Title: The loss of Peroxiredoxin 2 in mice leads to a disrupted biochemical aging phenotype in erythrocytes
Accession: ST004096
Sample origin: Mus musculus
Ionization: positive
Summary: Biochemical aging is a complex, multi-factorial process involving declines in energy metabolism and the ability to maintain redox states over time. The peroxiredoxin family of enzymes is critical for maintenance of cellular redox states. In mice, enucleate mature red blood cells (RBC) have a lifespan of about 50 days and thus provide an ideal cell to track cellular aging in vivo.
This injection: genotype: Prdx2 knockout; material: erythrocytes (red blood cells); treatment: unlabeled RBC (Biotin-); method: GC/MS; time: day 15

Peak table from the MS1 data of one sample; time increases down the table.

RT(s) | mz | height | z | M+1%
372 | 109.0 | 6.4e4 | - | -
372 | 89.2 | 2.9e5 | - | -
372 | 51.2 | 9.9e4 | - | -
372 | 218.1 | 7.1e4 | - | -
372 | 157.4 | 6.9e4 | - | -
373 | 144.2 | 1.3e5 | - | -
373 | 98.1 | 8.4e4 | - | -
373 | 161.0 | 7.2e4 | - | -
373 | 84.1 | 1.3e5 | - | -
374 | 56.1 | 1.9e5 | - | -
374 | 143.2 | 1.2e5 | - | -
374 | 127.1 | 1.1e5 | - | -
374 | 128.1 | 2.8e5 | - | -
374 | 100.1 | 2.5e5 | - | -
374 | 298.4 | 1.9e5 | - | -
374 | 114.2 | 9.6e4 | - | -
374 | 160.3 | 1.1e5 | - | -
374 | 169.2 | 1.0e5 | - | -
376 | 282.2 | 6.5e4 | - | -
378 | 206.1 | 7.8e4 | - | -
378 | 300.4 | 7.9e4 | - | -
379 | 191.2 | 1.1e5 | - | -
379 | 221.0 | 8.6e4 | 1 | 13
379 | 189.3 | 6.2e4 | - | -
380 | 146.5 | 1.2e5 | - | -
380 | 132.7 | 7.3e4 | - | -
380 | 120.1 | 7.0e4 | - | -
380 | 190.9 | 1.2e5 | - | -
381 | 96.1 | 6.8e4 | - | -
381 | 145.9 | 6.7e4 | - | -
382 | 192.2 | 8.5e4 | - | -
383 | 157.9 | 1.4e5 | - | -
383 | 158.2 | 1.6e5 | - | -
383 | 218.2 | 7.4e4 | - | -
384 | 191.1 | 1.1e5 | - | -
384 | 206.4 | 1.2e5 | - | -
384 | 151.0 | 1.0e5 | - | -
384 | 316.1 | 9.7e4 | - | -
384 | 173.9 | 8.4e4 | - | -
385 | 265.0 | 6.1e4 | - | -
385 | 281.1 | 1.0e5 | - | -
385 | 133.1 | 9.9e4 | - | -
385 | 341.2 | 6.2e4 | 1 | 32
386 | 72.0 | 1.8e5 | - | -
386 | 146.3 | 1.1e5 | - | -
386 | 141.4 | 1.8e5 | - | -
386 | 216.1 | 1.3e5 | 1 | 20
386 | 66.3 | 9.5e4 | - | -
386 | 100.1 | 6.7e4 | - | -
386 | 149.2 | 1.0e5 | - | -
386 | 120.1 | 6.5e4 | - | -
387 | 206.4 | 1.2e5 | - | -
387 | 96.2 | 8.0e4 | - | -
387 | 79.1 | 6.6e4 | - | -
387 | 68.1 | 6.3e4 | - | -
387 | 112.2 | 2.2e5 | 1 | 14
387 | 56.1 | 1.1e5 | - | -
387 | 209.2 | 1.1e5 | - | -
387 | 221.3 | 7.8e4 | - | -
387 | 224.2 | 6.5e4 | - | -
388 | 341.2 | 1.4e5 | 1 | 18
388 | 98.1 | 9.5e4 | - | -
388 | 72.3 | 2.1e5 | - | -
389 | 146.8 | 2.2e5 | - | -
390 | 174.2 | 2.4e5 | 1 | 9
390 | 59.1 | 6.1e4 | - | -
390 | 131.1 | 7.7e4 | - | -
391 | 206.3 | 1.0e5 | - | -
391 | 281.3 | 9.8e4 | - | -
392 | 66.2 | 7.8e4 | - | -
392 | 146.4 | 1.4e5 | - | -
392 | 282.2 | 8.8e4 | - | -
392 | 97.2 | 7.4e4 | - | -
392 | 59.2 | 6.5e4 | - | -
393 | 72.2 | 1.6e5 | - | -
393 | 192.2 | 1.0e5 | - | -
393 | 145.5 | 8.4e4 | - | -
393 | 55.1 | 6.5e4 | - | -
393 | 120.1 | 7.1e4 | - | -
394 | 188.2 | 6.2e4 | - | -
395 | 206.3 | 6.7e4 | - | -
395 | 191.1 | 1.1e5 | - | -
398 | 209.1 | 9.5e4 | - | -
398 | 299.3 | 7.2e4 | - | -
398 | 206.7 | 1.9e5 | - | -
399 | 191.0 | 1.0e5 | - | -
399 | 281.1 | 1.4e5 | - | -
400 | 192.0 | 7.5e4 | - | -
400 | 206.2 | 7.4e4 | - | -
401 | 299.1 | 8.4e4 | - | -
403 | 188.2 | 8.0e4 | - | -
405 | 193.1 | 7.1e4 | - | -
405 | 295.2 | 3.0e5 | - | -
405 | 76.9 | 1.9e5 | - | -
405 | 221.1 | 1.6e5 | - | -
405 | 410.2 | 1.3e5 | 1 | 33
405 | 225.2 | 1.1e5 | 1 | 22
405 | 280.3 | 8.3e4 | - | -
405 | 149.2 | 8.2e4 | - | -
405 | 100.1 | 8.0e4 | - | -
405 | 283.1 | 7.9e4 | 1 | 26
405 | 192.2 | 7.5e4 | - | -
405 | 210.1 | 7.5e4 | - | -
405 | 204.3 | 6.9e4 | - | -
405 | 211.1 | 6.7e4 | - | -
405 | 150.7 | 6.5e4 | - | -
405 | 131.1 | 6.1e4 | - | -
405 | 151.3 | 6.1e4 | - | -
405 | 186.3 | 2.1e5 | 1 | 16
405 | 144.2 | 2.0e5 | - | -
405 | 70.0 | 1.5e5 | - | -
405 | 229.3 | 1.1e5 | - | -
405 | 168.1 | 1.1e5 | - | -
405 | 145.2 | 1.0e5 | - | -
405 | 120.1 | 8.6e4 | - | -
405 | 96.0 | 8.5e4 | - | -
405 | 281.2 | 1.9e5 | - | -
405 | 145.8 | 8.8e4 | - | -
405 | 58.1 | 7.3e4 | - | -
406 | 191.0 | 1.3e5 | - | -
406 | 133.0 | 8.6e4 | - | -
406 | 299.1 | 2.6e5 | 1 | 24
406 | 209.1 | 2.5e5 | - | -
406 | 205.8 | 1.7e5 | - | -
406 | 279.2 | 1.5e5 | - | -
406 | 76.0 | 1.1e5 | - | -
406 | 296.3 | 9.8e4 | - | -
406 | 282.2 | 7.5e4 | - | -
406 | 117.2 | 7.2e4 | - | -
406 | 278.4 | 6.1e4 | - | -
406 | 206.3 | 2.2e5 | - | -
406 | 116.4 | 6.7e4 | - | -
406 | 68.6 | 6.7e4 | - | -
407 | 186.3 | 2.7e5 | - | -
407 | 72.1 | 2.4e5 | - | -
407 | 144.2 | 2.0e5 | - | -
407 | 59.1 | 8.2e4 | - | -
407 | 160.2 | 7.7e4 | - | -
407 | 56.2 | 7.2e4 | - | -
407 | 159.1 | 6.8e4 | - | -
407 | 70.2 | 1.9e5 | - | -
407 | 148.4 | 7.1e4 | - | -
409 | 86.2 | 1.2e5 | - | -
410 | 245.2 | 9.2e4 | 1 | 26
411 | 146.7 | 2.5e5 | - | -
411 | 244.9 | 1.0e5 | - | -
411 | 149.1 | 7.9e4 | - | -
412 | 281.2 | 1.4e5 | - | -
412 | 192.1 | 1.0e5 | - | -
413 | 96.0 | 7.6e4 | - | -
414 | 131.0 | 1.5e5 | - | -
414 | 190.2 | 9.9e4 | - | -
414 | 145.8 | 9.4e4 | - | -
414 | 306.3 | 7.2e4 | - | -
414 | 187.1 | 6.7e4 | - | -
414 | 66.0 | 6.2e4 | - | -
414 | 221.1 | 6.2e4 | - | -
414 | 216.2 | 2.8e5 | - | -
414 | 59.1 | 2.3e5 | - | -
414 | 133.1 | 2.1e5 | - | -
414 | 116.1 | 1.7e5 | - | -
414 | 189.1 | 1.5e5 | - | -
414 | 117.0 | 1.5e5 | - | -
414 | 149.1 | 1.4e5 | 1 | 12
414 | 202.0 | 1.2e5 | - | -
414 | 202.5 | 1.2e5 | - | -
414 | 101.0 | 1.2e5 | - | -
414 | 115.1 | 9.9e4 | - | -
414 | 132.1 | 9.7e4 | - | -
414 | 209.1 | 9.2e4 | - | -
414 | 201.0 | 6.8e4 | - | -
414 | 87.2 | 6.4e4 | - | -
414 | 55.1 | 6.2e4 | - | -
414 | 215.0 | 6.1e4 | - | -
415 | 239.4 | 2.6e5 | - | -
415 | 203.0 | 2.3e5 | - | -
415 | 148.2 | 2.3e5 | - | -
415 | 71.0 | 1.4e5 | - | -
415 | 114.1 | 1.4e5 | - | -
415 | 146.1 | 1.2e5 | - | -
415 | 58.1 | 1.1e5 | - | -
415 | 86.0 | 1.0e5 | - | -
415 | 167.3 | 7.8e4 | - | -
415 | 168.9 | 7.6e4 | - | -
415 | 83.7 | 7.3e4 | - | -
415 | 255.3 | 2.7e5 | - | -
415 | 98.0 | 1.8e5 | - | -
415 | 182.2 | 1.7e5 | - | -
415 | 70.1 | 1.0e5 | - | -
415 | 57.1 | 9.1e4 | - | -
415 | 228.2 | 9.0e4 | 1 | 23
415 | 84.1 | 8.3e4 | - | -
415 | 85.2 | 8.3e4 | - | -
415 | 99.1 | 7.6e4 | - | -
415 | 183.1 | 7.1e4 | - | -
415 | 211.1 | 6.3e4 | - | -
415 | 213.4 | 6.2e4 | - | -
415 | 181.5 | 6.2e4 | - | -
415 | 181.0 | 8.1e4 | - | -
415 | 157.1 | 6.3e4 | - | -
416 | 193.1 | 6.3e4 | - | -
416 | 69.0 | 1.1e5 | - | -
416 | 215.3 | 1.0e5 | 1 | 16
416 | 190.6 | 6.6e4 | - | -
417 | 198.2 | 1.0e5 | 1 | 15
417 | 221.1 | 9.1e4 | - | -
418 | 69.3 | 7.3e4 | - | -
420 | 66.0 | 7.7e4 | - | -
420 | 146.5 | 1.6e5 | - | -
422 | 126.0 | 1.7e5 | - | -
422 | 100.4 | 1.2e5 | - | -
422 | 115.1 | 1.1e5 | - | -
422 | 98.1 | 1.1e5 | - | -
422 | 130.2 | 9.6e4 | - | -
422 | 126.3 | 2.1e5 | - | -
422 | 172.1 | 1.7e5 | - | -
422 | 58.1 | 1.6e5 | - | -
422 | 100.0 | 1.4e5 | - | -
422 | 117.1 | 1.2e5 | - | -
422 | 217.3 | 1.0e5 | - | -
422 | 59.1 | 9.3e4 | - | -
422 | 144.2 | 7.7e4 | - | -
422 | 71.5 | 7.0e4 | - | -
422 | 70.1 | 6.2e4 | - | -
422 | 299.2 | 8.4e4 | 1 | 31
422 | 68.3 | 6.4e4 | - | -
423 | 188.2 | 7.0e4 | 1 | 22
424 | 209.1 | 1.1e5 | 1 | 14
424 | 149.1 | 7.9e4 | - | -
424 | 208.2 | 1.5e5 | - | -
424 | 69.1 | 1.4e5 | - | -
424 | 281.2 | 1.0e5 | - | -
425 | 56.2 | 1.5e5 | - | -
425 | 155.0 | 6.7e4 | - | -
425 | 78.1 | 6.3e4 | - | -
425 | 191.1 | 8.0e4 | - | -
426 | 112.2 | 2.2e5 | 1 | 12
426 | 96.0 | 9.9e4 | - | -
426 | 206.2 | 8.0e4 | - | -
426 | 119.8 | 6.8e4 | - | -
426 | 68.7 | 6.7e4 | - | -
426 | 82.1 | 6.8e4 | - | -
426 | 68.0 | 6.1e4 | - | -
426 | 100.1 | 1.4e5 | - | -
426 | 291.2 | 1.3e5 | - | -
426 | 220.3 | 1.0e5 | - | -
426 | 203.2 | 9.9e4 | - | -
426 | 101.1 | 8.4e4 | - | -
426 | 57.2 | 8.3e4 | - | -
426 | 71.5 | 7.5e4 | - | -
426 | 187.3 | 6.3e4 | - | -
427 | 292.3 | 1.4e5 | 1 | 22
427 | 131.1 | 8.1e4 | - | -
427 | 202.3 | 6.3e4 | - | -
427 | 221.1 | 1.2e5 | - | -
427 | 71.9 | 7.7e4 | - | -
428 | 133.1 | 6.6e4 | - | -
428 | 188.3 | 6.5e4 | - | -
430 | 74.2 | 1.0e5 | - | -
430 | 72.1 | 7.0e4 | - | -
430 | 145.9 | 6.9e4 | - | -
431 | 96.1 | 8.0e4 | - | -
431 | 132.8 | 7.0e4 | - | -
431 | 149.2 | 6.1e4 | - | -
433 | 76.8 | 1.5e5 | - | -
434 | 206.3 | 8.5e4 | - | -
434 | 74.1 | 9.9e4 | - | -
435 | 299.2 | 6.7e4 | - | -
436 | 206.2 | 1.1e5 | - | -
436 | 149.1 | 6.6e4 | - | -
437 | 146.6 | 1.4e5 | - | -
438 | 373.2 | 8.1e4 | - | -
439 | 146.3 | 1.1e5 | - | -
439 | 114.1 | 8.7e4 | - | -
439 | 133.0 | 7.6e4 | - | -
439 | 270.4 | 1.2e5 | 1 | 27
440 | 269.5 | 1.4e5 | - | -
440 | 255.2 | 1.0e5 | - | -
440 | 96.2 | 7.5e4 | - | -
441 | 193.3 | 6.4e4 | - | -
443 | 244.2 | 9.5e4 | - | -
443 | 281.3 | 9.4e4 | - | -
444 | 149.1 | 6.1e4 | - | -
444 | 191.1 | 8.1e4 | - | -
444 | 75.0 | 2.6e5 | - | -
444 | 125.2 | 1.7e5 | - | -
444 | 56.2 | 1.3e5 | - | -
444 | 74.2 | 9.2e4 | - | -
445 | 96.1 | 8.3e4 | - | -
445 | 70.0 | 7.6e4 | - | -
445 | 68.3 | 7.1e4 | - | -
445 | 55.2 | 6.4e4 | - | -
445 | 72.1 | 1.3e5 | - | -
445 | 188.2 | 7.9e4 | - | -
445 | 80.9 | 6.5e4 | - | -
447 | 299.2 | 6.8e4 | - | -
447 | 133.0 | 8.5e4 | - | -
447 | 59.1 | 6.8e4 | - | -
448 | 281.1 | 9.5e4 | - | -
448 | 146.7 | 2.1e5 | - | -
448 | 148.5 | 7.2e4 | - | -
449 | 148.1 | 9.7e4 | - | -
449 | 149.2 | 8.5e4 | - | -
450 | 120.2 | 6.7e4 | - | -
451 | 206.5 | 2.2e5 | - | -
451 | 146.1 | 8.4e4 | - | -
451 | 191.2 | 7.5e4 | - | -
452 | 131.1 | 7.7e4 | - | -
454 | 149.2 | 1.0e5 | - | -
456 | 193.2 | 6.8e4 | - | -
457 | 147.3 | 2.8e5 | - | -
458 | 190.6 | 6.2e4 | - | -
458 | 96.1 | 7.7e4 | - | -
458 | 206.5 | 1.2e5 | - | -
459 | 252.1 | 1.0e5 | 1 | 26
459 | 209.1 | 1.0e5 | - | -
460 | 188.1 | 9.3e4 | - | -
460 | 146.2 | 2.1e5 | - | -
460 | 281.1 | 8.1e4 | - | -
460 | 174.2 | 7.0e4 | - | -
460 | 77.4 | 6.5e4 | - | -
460 | 70.2 | 6.8e4 | - | -
460 | 230.3 | 2.0e5 | - | -
460 | 229.3 | 8.1e4 | - | -
461 | 76.0 | 1.0e5 | - | -
461 | 163.2 | 1.0e5 | - | -
461 | 96.1 | 9.2e4 | - | -
462 | 162.9 | 1.3e5 | - | -
462 | 72.3 | 1.3e5 | - | -
462 | 221.3 | 6.7e4 | - | -
462 | 148.1 | 1.2e5 | - | -
462 | 133.1 | 7.7e4 | - | -
463 | 149.2 | 8.7e4 | 1 | 16
464 | 149.1 | 8.9e4 | 1 | 15
464 | 96.0 | 6.9e4 | - | -
464 | 71.1 | 3.0e5 | - | -
464 | 58.2 | 1.4e5 | - | -
465 | 59.1 | 6.1e4 | - | -
465 | 282.2 | 7.2e4 | - | -
465 | 327.2 | 6.3e4 | 1 | 36
465 | 171.2 | 6.2e4 | - | -
465 | 74.1 | 1.0e5 | - | -
466 | 281.1 | 1.9e5 | - | -
466 | 192.1 | 6.7e4 | - | -
466 | 206.4 | 1.2e5 | - | -
467 | 191.0 | 8.6e4 | - | -
468 | 205.7 | 6.8e4 | - | -
468 | 266.1 | 1.1e5 | - | -
468 | 145.8 | 1.1e5 | - | -
468 | 131.2 | 2.1e5 | - | -
468 | 74.1 | 2.0e5 | - | -
468 | 251.2 | 1.5e5 | 1 | 19
468 | 118.1 | 7.6e4 | - | -
468 | 120.2 | 6.4e4 | - | -
469 | 265.3 | 2.5e5 | - | -
469 | 72.2 | 2.2e5 | - | -
469 | 150.2 | 2.0e5 | - | -
469 | 163.1 | 8.5e4 | - | -
469 | 249.0 | 7.4e4 | - | -
469 | 177.1 | 7.1e4 | - | -
469 | 66.1 | 6.7e4 | - | -
469 | 71.1 | 7.1e4 | - | -
469 | 58.2 | 7.1e4 | - | -
469 | 96.2 | 9.2e4 | - | -
469 | 114.8 | 1.2e5 | - | -
469 | 280.4 | 1.0e5 | - | -
469 | 75.9 | 9.0e4 | - | -
469 | 116.3 | 6.1e4 | - | -
470 | 133.1 | 2.6e5 | - | -
470 | 191.2 | 2.4e5 | - | -
470 | 104.1 | 1.7e5 | - | -
470 | 119.1 | 1.5e5 | - | -
470 | 89.1 | 1.4e5 | - | -
470 | 103.0 | 1.3e5 | - | -
470 | 69.0 | 1.2e5 | - | -
470 | 56.1 | 1.2e5 | - | -
470 | 209.1 | 1.1e5 | - | -
470 | 120.2 | 8.8e4 | - | -
470 | 70.1 | 8.7e4 | - | -
470 | 370.2 | 8.5e4 | - | -
470 | 188.1 | 8.0e4 | - | -
470 | 369.2 | 7.8e4 | - | -
470 | 134.1 | 7.5e4 | - | -
470 | 53.3 | 7.1e4 | - | -
470 | 167.8 | 6.1e4 | - | -
470 | 282.2 | 2.6e5 | - | -
470 | 285.2 | 1.5e5 | 1 | 23
470 | 55.1 | 1.2e5 | - | -
470 | 79.0 | 1.1e5 | - | -
470 | 117.2 | 9.9e4 | - | -
470 | 168.3 | 8.5e4 | - | -
470 | 353.1 | 8.4e4 | 1 | 32
470 | 221.3 | 8.2e4 | 1 | 25
470 | 189.0 | 8.1e4 | - | -
470 | 106.1 | 6.7e4 | - | -
470 | 102.5 | 6.4e4 | - | -
470 | 308.1 | 6.1e4 | - | -
470 | 283.2 | 1.5e5 | - | -
470 | 267.1 | 9.5e4 | - | -
470 | 115.2 | 6.3e4 | - | -
